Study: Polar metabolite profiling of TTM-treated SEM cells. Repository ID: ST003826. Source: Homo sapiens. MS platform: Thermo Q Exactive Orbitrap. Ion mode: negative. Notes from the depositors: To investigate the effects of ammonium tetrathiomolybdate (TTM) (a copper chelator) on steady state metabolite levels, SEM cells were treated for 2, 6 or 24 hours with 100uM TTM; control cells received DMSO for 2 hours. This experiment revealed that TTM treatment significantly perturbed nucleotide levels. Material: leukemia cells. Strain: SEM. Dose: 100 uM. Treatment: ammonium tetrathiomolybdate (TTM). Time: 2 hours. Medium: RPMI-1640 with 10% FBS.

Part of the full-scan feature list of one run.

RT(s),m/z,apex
169,453.024,6.7e5
169,111.045,2.5e5
170,582.990,4.4e5
170,210.077,3.8e5
170,235.024,2.0e5
171,199.024,1.7e6
171,189.040,1.7e6
171,254.066,1.3e6
171,82.030,6.6e5
171,154.947,2.7e5
171,265.046,2.7e5
172,126.019,4.1e5
172,108.045,3.9e5
172,311.040,3.5e5
172,295.045,2.4e5
172,362.992,2.3e5
174,350.045,1.1e6
174,192.030,8.3e5
174,353.049,6.0e5
174,220.178,2.2e5
174,134.061,2.2e5
174,223.979,2.2e5
175,226.035,1.6e6
175,198.040,1.3e6
175,152.035,1.0e6
175,313.056,1.0e6
175,178.051,9.7e5
175,154.051,7.5e5
175,181.014,4.1e5
175,267.050,4.1e5
175,252.051,3.9e5
175,98.025,3.6e5
175,284.077,3.2e5
175,138.056,2.8e5
175,199.061,2.7e5
175,186.113,2.6e5
175,150.019,2.5e5
175,412.027,2.4e5
175,285.025,2.1e5
176,259.045,2.1e6
